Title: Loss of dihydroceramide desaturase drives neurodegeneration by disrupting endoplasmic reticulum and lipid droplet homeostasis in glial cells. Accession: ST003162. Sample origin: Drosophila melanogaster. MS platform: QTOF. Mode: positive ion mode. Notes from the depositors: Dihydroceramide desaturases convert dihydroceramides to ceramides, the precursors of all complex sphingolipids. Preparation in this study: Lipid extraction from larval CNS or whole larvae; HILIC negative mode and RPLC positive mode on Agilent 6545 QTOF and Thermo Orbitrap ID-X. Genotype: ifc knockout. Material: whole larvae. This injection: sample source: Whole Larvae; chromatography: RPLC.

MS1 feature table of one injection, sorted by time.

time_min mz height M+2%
7.25 590.456 5.3e3 -
7.26 499.372 2.6e3 -
7.27 576.440 2.1e3 -
7.31 482.405 1.9e3 -
7.32 602.433 2.1e3 -
7.34 477.359 2.5e3 -
7.34 936.682 1.5e3 -
7.36 456.829 1.7e3 -
7.39 227.207 1.7e3 -
7.39 454.389 4.0e3 -
7.42 427.389 3.8e3 -
7.43 225.210 3.5e3 -
7.44 892.656 2.5e3 -
7.44 317.241 2.1e3 -
7.45 266.244 2.5e3 -
7.45 455.346 2.4e3 -
7.46 52.005 1.6e3 -
7.47 438.378 2.0e3 -
7.48 425.288 1.4e3 -
7.49 239.225 8.0e3 -
7.50 420.332 2.5e3 -
7.50 113.080 1.4e3 -
7.51 548.344 6.6e3 -
7.53 433.334 1.7e3 -
7.53 848.630 3.5e3 16
7.54 570.326 2.6e3 -
7.58 288.913 1.5e3 -
7.61 616.822 1.6e3 -
7.62 394.353 1.8e3 -
7.63 804.604 3.8e3 19
7.64 418.878 3.7e3 -
7.66 710.394 6.4e3 13
7.66 515.352 3.1e3 -
7.66 674.462 1.7e3 -
7.66 553.307 1.4e3 -
7.67 385.289 1.5e3 -
7.68 537.333 4.5e3 -
7.68 696.378 4.3e3 -
7.73 760.578 5.5e3 13
7.74 442.389 1.7e3 -
7.83 125.986 1.8e3 -
7.85 113.081 2.1e3 -
7.86 716.551 7.1e3 13
7.86 504.353 2.4e3 -
7.86 236.902 1.8e3 -
7.87 427.305 4.4e3 -
7.87 563.265 5.9e3 -
7.87 288.913 1.6e3 -
7.88 84.960 4.8e3 -
7.88 422.348 1.8e3 -
7.89 170.118 1.6e3 -
7.89 298.274 1.4e3 -
7.90 296.258 5.6e3 -
7.90 320.256 2.7e3 -
7.90 564.269 2.1e3 -
7.90 123.090 1.8e3 -
7.90 276.196 1.6e3 -
7.91 403.233 5.5e3 -
7.91 201.103 3.4e3 -
7.91 90.977 1.4e3 -
7.92 280.264 4.4e3 -
7.92 354.336 2.5e3 -
7.92 483.328 2.1e3 -
7.93 256.264 4.2e3 -
7.93 490.337 1.9e3 -
7.93 376.319 1.7e3 -
7.93 504.307 1.6e3 -
7.95 440.410 8.1e3 7
7.95 482.324 7.2e3 -
7.96 304.888 1.5e3 -
7.97 672.525 6.5e3 12
8.07 227.206 1.4e3 -
8.10 628.499 7.4e3 10
8.11 225.209 3.9e3 -
8.12 239.225 7.7e3 -
8.13 453.229 2.4e3 -
8.13 355.242 1.8e3 -
8.14 439.213 2.1e3 -
8.16 288.914 1.4e3 -
8.17 123.091 1.6e3 -
8.18 241.222 3.3e3 -
8.22 118.086 1.4e3 -
8.22 584.473 6.3e3 11
8.23 532.349 2.1e3 -
8.24 369.257 2.4e3 -
8.25 442.389 5.0e3 -
8.25 563.349 1.5e3 -
8.28 266.244 2.1e3 -
8.36 414.321 2.0e3 -
8.37 540.447 6.1e3 -
8.48 336.326 1.6e3 -
8.48 398.376 1.5e3 -
8.49 354.337 3.4e3 -
8.49 455.457 2.1e3 -
8.50 496.421 5.0e3 -
8.50 376.319 2.1e3 -
8.53 439.213 1.6e3 -
8.56 266.244 2.0e3 -
8.56 288.916 1.5e3 -
8.63 348.311 5.3e3 -
8.63 551.202 2.2e3 -
8.64 707.503 4.0e3 31
8.64 713.585 3.4e3 -
8.64 727.601 2.7e3 -
8.64 685.574 1.9e3 -
8.64 770.668 1.8e3 -
8.64 545.196 1.8e3 -
8.64 483.224 1.6e3 -
8.65 331.285 7.5e3 -
8.65 686.574 7.4e3 12
8.65 683.543 4.1e3 -
8.65 690.532 3.4e3 -
8.65 313.274 2.2e3 -
8.65 756.654 1.4e3 -
8.65 320.256 2.5e3 -
8.65 573.193 2.1e3 -
8.65 399.259 1.6e3 -
8.66 452.394 6.5e3 -
8.66 369.242 4.6e3 -
8.66 415.236 2.4e3 -
8.66 567.176 2.2e3 -
8.66 529.218 1.7e3 -
8.67 426.218 1.4e3 -
8.70 453.398 1.6e3 -
8.80 110.071 2.1e3 -
8.80 554.345 1.7e3 -
8.81 409.372 1.6e3 -
8.82 413.324 2.5e3 -
8.83 391.343 1.7e3 -
8.84 408.369 5.9e3 -
8.94 1136.607 3.9e3 -
9.00 369.297 1.6e3 -
9.00 347.316 1.6e3 -
9.02 601.442 1.5e3 -
9.03 364.342 4.9e3 -
9.09 579.427 1.5e3 -
9.10 123.091 1.8e3 -
9.16 303.290 1.7e3 -
9.16 430.365 1.6e3 -
9.16 424.283 1.4e3 -
9.18 320.316 2.1e3 -
9.18 325.271 1.5e3 -
9.19 408.309 2.3e3 -
9.19 487.447 2.0e3 -
9.19 228.196 3.2e3 -
9.20 581.186 1.5e3 43
9.20 223.064 1.5e3 -
9.21 371.101 6.8e3 18
9.25 535.400 1.5e3 -
9.25 642.515 1.4e3 -
9.29 266.244 2.0e3 -
9.33 113.081 2.0e3 -
9.38 399.208 1.4e3 -
9.39 239.225 7.7e3 -
9.44 440.860 2.6e3 -
9.46 491.375 1.4e3 -
9.47 439.213 2.1e3 -
9.48 462.844 1.5e3 -
9.55 554.463 1.6e3 -
9.55 64.006 1.4e3 -
9.62 482.416 1.8e3 -
9.63 113.078 1.5e3 -
9.66 555.323 1.6e3 -
9.67 539.349 7.1e3 11
9.67 517.367 3.5e3 -
9.67 618.487 2.1e3 -
9.68 241.222 3.3e3 -
9.68 387.304 1.8e3 -
9.68 510.437 1.7e3 -
9.71 228.196 2.6e3 -
9.71 424.283 1.5e3 -
9.72 487.447 1.7e3 -
9.73 408.308 1.9e3 -
9.73 453.229 2.3e3 -
9.79 832.635 1.6e3 -
9.80 129.102 1.6e3 -
9.82 113.079 1.6e3 -
9.86 411.326 2.3e3 -
9.92 788.609 1.7e3 -
9.97 543.382 3.7e3 -
9.98 565.364 5.2e3 14
9.99 644.502 1.6e3 -
9.99 413.321 1.5e3 -
10.02 654.332 1.6e3 -
10.05 355.242 1.9e3 -
10.06 744.584 1.5e3 -
10.09 369.257 2.5e3 -
10.12 236.903 1.8e3 -
10.15 458.420 1.8e3 -
10.19 225.210 3.9e3 -
10.27 450.379 2.1e3 -
10.27 471.309 1.8e3 -
10.28 455.335 8.7e3 -
10.41 1602.558 2.1e3 -
10.41 1600.556 1.7e3 -
10.43 1279.046 3.6e3 -
10.44 1598.303 8.5e3 -
10.44 1283.844 2.8e3 -
10.44 1284.046 2.0e3 -
10.44 1283.443 1.8e3 -
